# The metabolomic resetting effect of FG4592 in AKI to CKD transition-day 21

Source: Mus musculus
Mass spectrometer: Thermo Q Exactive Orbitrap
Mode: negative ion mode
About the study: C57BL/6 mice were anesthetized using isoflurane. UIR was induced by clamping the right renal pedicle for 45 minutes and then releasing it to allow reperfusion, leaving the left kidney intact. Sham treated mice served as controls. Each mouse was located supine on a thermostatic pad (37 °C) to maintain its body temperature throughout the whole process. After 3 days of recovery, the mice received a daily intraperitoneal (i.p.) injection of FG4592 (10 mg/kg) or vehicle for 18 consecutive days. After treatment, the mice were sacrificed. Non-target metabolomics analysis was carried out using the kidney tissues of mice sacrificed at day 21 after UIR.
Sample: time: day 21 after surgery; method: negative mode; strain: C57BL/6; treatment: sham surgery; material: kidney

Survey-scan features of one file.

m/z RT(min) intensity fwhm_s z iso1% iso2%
100.932 1.97 1.1e5 22 - - -
210.949 1.97 7.6e4 31 - - -
156.998 1.97 7.0e4 32 - - -
242.052 1.97 6.9e4 4 - - -
99.924 1.97 5.5e4 12 - - -
156.077 1.97 5.3e4 6 - - -
185.081 1.97 5.0e4 28 - - -
213.879 1.97 4.7e4 11 - - -
192.911 1.97 3.9e4 10 - - -
130.977 1.97 3.3e4 12 - - -
123.019 1.97 3.3e4 13 - - -
549.168 1.97 3.1e4 5 - - -
234.935 1.97 3.1e4 10 - - -
315.117 2.00 3.2e5 7 1 21 13
322.942 2.00 2.6e5 17 1 27 29
143.914 2.00 2.5e5 10 - - -
258.135 2.00 8.4e4 4 - - -
113.925 2.00 6.7e4 20 - - -
306.120 2.00 6.1e4 5 - - -
231.045 2.00 6.0e4 4 - - -
238.913 2.00 5.9e4 11 - - -
160.934 2.00 5.6e4 17 - - -
149.949 2.00 4.9e4 20 - - -
128.070 2.00 4.2e4 8 - - -
316.890 2.00 3.8e4 10 - - -
89.020 2.00 3.7e4 12 - - -
192.037 2.00 3.6e4 10 - - -
386.940 2.01 2.4e5 17 - - -
117.927 2.01 2.3e5 13 1 11 -
388.937 2.01 9.4e4 13 1 41 -
170.093 2.01 7.5e4 4 - - -
429.097 2.01 6.1e4 6 - - -
202.132 2.01 4.1e4 6 - - -
165.018 2.01 3.8e4 13 - - -
112.003 2.01 3.2e4 11 - - -
242.997 2.01 3.5e5 5 - - -
306.113 2.01 2.9e5 3 1 12 -
132.922 2.01 2.3e5 23 - - -
162.022 2.01 2.1e5 4 - - -
217.119 2.01 1.3e5 4 - - -
387.941 2.01 1.1e5 16 - - -
276.954 2.01 5.4e4 32 - - -
162.979 2.01 3.8e4 35 - - -
278.925 2.01 3.5e4 11 - - -
258.992 2.03 1.1e5 3 - - -
195.905 2.03 1.1e5 11 - - -
260.024 2.03 9.8e4 3 - - -
208.934 2.03 3.6e4 11 - - -
390.917 2.03 3.5e4 8 - - -
87.007 2.04 4.5e5 9 - - -
181.994 2.04 3.3e5 4 - - -
130.050 2.04 2.6e5 11 - - -
116.919 2.04 1.3e5 8 - - -
542.070 2.04 8.0e4 3 - - -
120.953 2.04 6.6e4 22 - - -
273.110 2.04 6.1e4 3 - - -
316.009 2.04 5.1e4 7 - - -
168.066 2.04 3.2e4 21 - - -
242.140 2.06 8.8e5 3 - - -
144.922 2.06 2.9e5 15 - - -
112.050 2.06 2.1e5 3 - - -
161.978 2.06 1.2e5 41 - - -
165.066 2.06 3.4e4 11 - - -
122.023 2.06 7.8e5 14 - - -
139.032 2.06 5.9e5 3 - - -
196.061 2.06 1.8e5 4 - - -
248.096 2.06 1.2e5 3 - - -
126.935 2.06 1.1e5 3 - - -
170.081 2.06 3.5e4 11 - - -
142.050 2.09 8.6e5 5 - - -
259.130 2.09 8.3e5 7 - - -
216.087 2.09 8.0e5 5 - - -
240.124 2.09 7.7e5 5 - - -
146.081 2.09 7.0e5 5 - - -
302.136 2.09 6.6e5 5 - - -
117.054 2.09 6.2e5 5 - - -
254.080 2.09 5.9e5 4 - - -
336.061 2.09 5.9e5 5 - - -
187.097 2.09 5.6e5 5 - - -
232.092 2.09 5.5e5 4 - - -
346.056 2.09 5.4e5 5 - - -
286.079 2.09 4.9e5 6 - - -
245.114 2.09 4.9e5 5 - - -
274.094 2.09 4.8e5 5 - - -
174.076 2.09 4.5e5 5 - - -
250.951 2.09 4.5e5 4 - - -
190.017 2.09 4.3e5 3 - - -
158.081 2.09 4.1e5 41 - - -
318.029 2.09 4.0e5 4 - - -
155.045 2.09 4.0e5 5 - - -
217.119 2.09 3.8e5 6 - - -
171.065 2.09 3.7e5 5 - - -
220.028 2.09 3.5e5 5 - - -
192.033 2.09 3.5e5 5 - - -
286.003 2.09 3.1e5 3 - - -
181.036 2.09 2.9e5 4 - - -
362.993 2.09 2.9e5 4 - - -
131.034 2.09 2.7e5 26 - - -
112.015 2.09 2.6e5 5 - - -
187.108 2.09 2.6e5 5 - - -
186.076 2.09 2.5e5 6 - - -
230.103 2.09 2.5e5 6 - - -
144.029 2.09 2.4e5 4 - - -
227.103 2.09 2.0e5 5 - - -
174.022 2.09 1.9e5 6 - - -
133.014 2.09 1.9e5 5 - - -
256.119 2.09 1.9e5 3 - - -
163.039 2.09 1.9e5 5 - - -
202.108 2.09 1.8e5 5 - - -
234.956 2.09 1.7e5 6 - - -
184.061 2.09 1.7e5 5 - - -
193.071 2.09 1.6e5 6 - - -
161.081 2.09 9.8e4 4 - - -
217.108 2.09 9.4e4 6 - - -
130.987 2.09 7.0e4 10 - - -
92.673 2.09 6.7e4 5 - - -
225.087 2.09 6.4e4 7 - - -
127.002 2.09 5.4e4 7 - - -
213.088 2.09 5.3e4 11 - - -
214.108 2.09 4.6e4 9 - - -
130.978 2.09 4.6e4 17 - - -
126.055 2.09 4.3e4 11 - - -
182.045 2.09 4.3e4 10 - - -
357.043 2.11 5.2e5 6 - - -
115.039 2.11 3.9e5 7 - - -
200.056 2.11 3.8e5 7 - - -
125.034 2.11 2.5e5 79 - - -
152.034 2.11 2.3e5 6 - - -
164.038 2.11 2.1e5 6 - - -
143.070 2.11 1.8e5 6 - - -
159.029 2.11 1.6e5 6 - - -
140.034 2.11 1.6e5 8 - - -
110.023 2.11 1.6e5 8 - - -
211.108 2.11 9.2e4 9 - - -
139.002 2.11 8.4e4 8 - - -
161.023 2.11 3.1e4 13 - - -
158.971 2.13 1.4e5 14 - - -
437.074 2.13 1.3e5 4 - - -
260.009 2.13 1.2e5 5 - - -
146.027 2.16 9.1e5 5 - - -
246.065 2.16 7.2e5 5 1 11 -
329.157 2.16 5.4e5 6 - - -
358.048 2.16 5.3e5 5 1 29 25
228.124 2.16 2.9e5 7 - - -
129.054 2.16 2.5e5 48 - - -
312.056 2.16 1.2e5 5 - - -
198.074 2.16 1.2e5 3 - - -
472.029 2.16 9.2e4 5 - - -
234.039 2.16 6.8e4 3 - - -
208.934 2.16 5.5e4 6 - - -
230.012 2.16 5.1e4 5 - - -
408.030 2.16 4.4e4 9 - - -
176.038 2.18 2.2e5 6 - - -
184.993 2.18 7.5e4 5 - - -
274.130 2.18 5.0e4 5 - - -
123.019 2.18 3.6e4 7 - - -
228.984 2.18 3.3e4 6 - - -
112.984 2.19 5.8e5 3 - - -
156.962 2.19 3.3e4 22 - - -
213.009 2.19 3.3e4 5 - - -
176.092 2.19 3.2e4 4 - - -
122.031 2.19 3.1e4 40 - - -
167.045 2.19 3.1e4 8 - - -
115.919 2.21 7.1e5 16 - - -
132.980 2.21 5.8e5 3 - - -
87.007 2.21 4.5e5 5 - - -
145.097 2.21 3.5e5 8 - - -
124.039 2.21 3.1e5 12 - - -
137.023 2.21 3.0e5 7 1 12 -
130.050 2.21 2.8e5 6 - - -
116.034 2.21 2.6e5 3 - - -
238.913 2.21 6.9e4 9 - - -
203.997 2.21 6.8e4 5 - - -
213.879 2.21 3.2e4 4 - - -
82.953 2.22 2.3e5 6 - - -
132.922 2.22 1.3e5 12 - - -
171.014 2.22 7.9e4 49 - - -
99.924 2.22 5.5e4 18 - - -
233.154 2.22 3.2e4 3 - - -
131.983 2.23 4.9e5 5 - - -
114.987 2.23 2.6e5 3 - - -
135.044 2.23 1.1e5 183 - - -
208.960 2.23 8.0e4 21 - - -
262.930 2.23 4.9e4 18 - - -
288.937 2.23 1.4e5 78 - - -
112.003 2.23 4.4e4 4 - - -
148.043 2.24 8.1e5 4 - - -
145.049 2.24 3.5e5 13 - - -
117.927 2.24 3.2e5 38 - - -
143.914 2.24 2.8e5 10 - - -
343.995 2.24 3.5e4 3 - - -
146.100 2.24 3.1e4 4 - - -
132.986 2.24 6.5e4 42 - - -
358.945 2.24 4.6e4 19 - - -
115.988 2.24 4.5e4 27 - - -
303.084 2.24 3.2e4 4 - - -
114.987 2.25 2.4e5 6 - - -
116.034 2.25 2.4e5 5 - - -
158.971 2.25 1.1e5 20 - - -
118.925 2.25 8.2e4 24 - - -
240.871 2.25 5.9e4 56 - - -
228.963 2.25 3.2e4 11 - - -
134.894 2.26 6.7e5 4 - - -
114.933 2.26 1.3e5 13 - - -
87.007 2.26 4.5e5 4 - - -
144.065 2.27 2.1e5 10 - - -
340.947 2.27 4.0e4 13 - - -
152.001 2.28 4.1e4 14 - - -
89.026 2.29 3.5e4 11 - - -
101.023 2.30 9.2e5 8 - - -
217.020 2.30 6.8e4 61 - - -
99.044 2.31 3.2e4 7 - - -
137.023 2.32 2.6e5 5 - - -
117.018 2.34 2.7e5 6 1 7 -
96.968 2.36 1.6e5 9 - - -
136.039 2.36 8.0e4 52 - - -
163.014 2.36 3.4e4 7 - - -
158.988 2.39 4.3e4 16 - - -
134.046 2.39 3.0e5 3 - - -
114.987 2.39 1.8e5 4 - - -
114.933 2.39 1.3e5 47 - - -
101.023 2.41 9.3e5 2 - - -
87.007 2.41 4.4e5 7 - - -
130.050 2.41 2.5e5 12 - - -
82.953 2.41 2.1e5 13 - - -
134.046 2.41 3.6e5 6 - - -
145.097 2.41 3.0e5 8 - - -
117.018 2.41 2.3e5 2 - - -
116.034 2.41 2.3e5 7 - - -
112.984 2.42 5.2e5 7 - - -
151.014 2.42 7.7e4 5 - - -
91.002 2.43 1.5e5 12 - - -
116.070 2.43 5.6e5 2 - - -
444.210 2.45 3.4e4 17 - - -
137.023 2.45 2.6e5 4 - - -
114.987 2.45 1.8e5 6 - - -
131.089 2.45 9.8e4 20 - - -
123.019 2.45 3.2e4 3 - - -
117.018 2.46 2.6e5 4 - - -
116.070 2.46 5.5e5 11 - - -
129.018 2.46 1.5e5 3 - - -
158.972 2.46 8.6e4 9 - - -
104.034 2.47 2.1e5 2 - - -
96.968 2.47 1.5e5 6 - - -
130.050 2.48 2.1e5 1 - - -
87.007 2.48 4.2e5 4 - - -
88.986 2.49 8.5e4 15 - - -
129.054 2.50 2.1e5 32 - - -
90.026 2.50 1.4e5 111 - - -
118.050 2.50 3.2e5 63 - - -
124.039 2.50 3.1e5 6 - - -
121.028 2.50 3.0e5 6 - - -
116.034 2.50 2.2e5 30 - - -
142.050 2.52 2.3e5 3 - - -
129.018 2.54 1.6e5 8 - - -
112.984 2.55 4.8e5 2 - - -
145.097 2.55 2.9e5 8 - - -
117.018 2.55 2.4e5 9 - - -
118.925 2.55 7.3e4 33 - - -
237.871 2.55 4.0e4 50 - - -
402.917 2.55 3.1e4 6 - - -
156.962 2.55 3.2e4 2 - - -
101.023 2.56 8.7e5 3 - - -
124.039 2.56 2.8e5 5 - - -
87.007 2.57 4.2e5 3 - - -
112.984 2.57 4.5e5 3 - - -
158.971 2.59 7.7e4 6 - - -
82.953 2.59 2.3e5 3 - - -
130.050 2.59 2.3e5 7 - - -
96.968 2.59 1.3e5 5 - - -
112.984 2.60 4.9e5 7 - - -
134.046 2.60 3.2e5 2 - - -
188.092 2.60 5.3e4 8 - - -
82.953 2.62 2.0e5 3 - - -
104.034 2.62 2.1e5 7 - - -
87.007 2.62 4.3e5 6 - - -
132.980 2.63 3.5e5 4 - - -
137.023 2.63 2.6e5 7 - - -
138.055 2.63 8.1e4 41 - - -
88.986 2.63 7.0e4 17 - - -
158.984 2.64 6.8e4 28 - - -
116.070 2.66 5.2e5 3 - - -
283.130 2.67 2.2e5 4 1 17 -
135.893 2.67 1.4e5 55 - - -
132.980 2.69 3.3e5 2 - - -
145.097 2.69 2.4e5 6 - - -
130.050 2.69 2.2e5 3 - - -
129.018 2.69 1.6e5 8 - - -
216.853 2.69 6.6e4 48 - - -
234.872 2.69 3.6e4 56 - - -
116.070 2.70 5.0e5 6 - - -
82.953 2.70 2.5e5 4 - - -
143.914 2.70 2.3e5 19 - - -
131.034 2.70 2.1e5 35 - - -
104.034 2.70 2.0e5 12 - - -
126.029 2.70 1.1e5 21 - - -
240.124 2.70 6.3e4 4 - - -
162.041 2.70 3.3e4 19 - - -
112.984 2.71 4.6e5 2 - - -
137.023 2.71 2.8e5 7 - - -
130.050 2.72 2.2e5 2 - - -
145.049 2.74 2.3e5 18 - - -
283.069 2.74 7.0e4 5 - - -
145.097 2.75 2.5e5 7 - - -
132.980 2.75 3.0e5 4 - - -
87.007 2.77 4.2e5 6 - - -
129.018 2.77 1.5e5 3 - - -
129.037 2.78 1.3e5 8 - - -
82.953 2.79 2.0e5 6 - - -
130.050 2.79 2.1e5 6 - - -
262.130 2.79 5.1e4 14 - - -
134.046 2.80 3.0e5 2 - - -
137.023 2.80 2.7e5 8 - - -
122.023 2.80 4.6e5 3 - - -
121.028 2.80 3.1e5 16 - - -
132.980 2.81 2.8e5 2 - - -
117.927 2.81 2.2e5 23 - - -
152.034 2.81 6.6e4 53 - - -
117.018 2.82 2.6e5 7 - - -
114.987 2.82 1.1e5 32 - - -
134.046 2.83 2.6e5 2 - - -
130.050 2.85 2.4e5 1 - - -
145.097 2.85 2.2e5 16 - - -
152.001 2.85 3.5e4 10 - - -
126.029 2.85 9.2e4 3 - - -
132.980 2.86 2.7e5 3 - - -
122.023 2.86 4.4e5 6 - - -
137.034 2.86 1.4e5 19 - - -
116.070 2.87 4.9e5 5 - - -
243.098 2.87 4.4e4 3 - - -
286.003 2.88 5.5e4 3 - - -
91.002 2.88 1.9e5 52 - - -
380.063 2.89 4.4e4 2 - - -
249.007 2.90 3.7e4 4 - - -
82.953 2.91 2.2e5 7 - - -
137.034 2.91 1.7e5 9 1 8 -
137.023 2.91 2.4e5 2 - - -
151.025 2.92 3.8e5 26 - - -
336.061 2.93 5.8e4 3 - - -
193.071 2.93 3.1e4 6 - - -
455.155 2.94 6.3e4 3 - - -
275.995 2.94 3.2e4 3 - - -
87.007 2.95 4.7e5 10 - - -
134.046 2.95 3.5e5 14 - - -
143.914 2.95 2.8e5 28 - - -
239.077 2.95 2.4e5 4 1 6 -
144.065 2.95 2.1e5 21 - - -
82.953 2.95 2.1e5 9 - - -
122.023 2.96 5.0e5 28 - - -
132.980 2.96 2.6e5 3 - - -
151.025 2.96 6.8e5 2 - - -
244.068 2.96 4.0e5 4 1 13 13
274.094 2.96 1.7e5 5 1 11 -
129.037 2.96 1.2e5 14 - - -
206.012 2.96 8.5e4 6 - - -
358.048 2.96 4.3e4 3 - - -
186.022 2.96 3.4e4 3 - - -
115.919 2.97 2.4e5 9 - - -
185.962 2.97 4.5e4 17 - - -
230.012 2.97 4.3e4 4 - - -
188.092 2.97 3.9e4 4 - - -
342.088 2.97 3.1e4 12 - - -
112.984 2.98 4.8e5 14 - - -
117.018 2.98 2.5e5 7 - - -
145.049 2.98 2.1e5 7 - - -
273.008 2.98 1.5e5 5 - - -
146.960 2.98 1.4e5 51 - - -
238.870 2.98 4.8e4 14 - - -
180.015 2.98 4.2e4 8 - - -
161.035 2.98 3.5e4 8 - - -
116.070 2.99 4.8e5 2 - - -
242.078 2.99 4.5e5 4 1 11 -
132.980 2.99 2.4e5 4 - - -
129.018 2.99 1.8e5 36 - - -
288.084 2.99 1.7e5 2 1 14 -
177.902 3.00 4.0e4 15 - - -
272.884 3.00 1.1e5 19 - - -
196.909 3.00 3.5e4 15 - - -
116.070 3.01 5.0e5 1 - - -
87.007 3.02 4.4e5 5 - - -
117.018 3.02 2.7e5 7 - - -
192.911 3.02 1.2e5 49 - - -
235.072 3.02 3.7e4 8 - - -
227.128 3.02 3.2e4 22 - - -
245.012 3.02 1.3e5 8 - - -
325.108 3.02 6.7e4 7 - - -
316.890 3.02 4.0e4 17 - - -
116.070 3.03 4.5e5 2 - - -
294.048 3.03 3.4e5 4 1 20 15
236.002 3.03 9.0e4 3 - - -
172.957 3.03 7.9e4 20 - - -
279.992 3.03 6.6e4 3 - - -
208.934 3.03 5.5e4 7 - - -
248.054 3.03 5.1e4 4 - - -
408.028 3.03 3.7e4 3 - - -
273.891 3.04 5.5e4 15 - - -
249.981 3.04 5.4e4 3 - - -
87.007 3.05 4.0e5 3 - - -
148.951 3.05 3.8e4 6 - - -
333.121 3.05 3.6e4 4 - - -
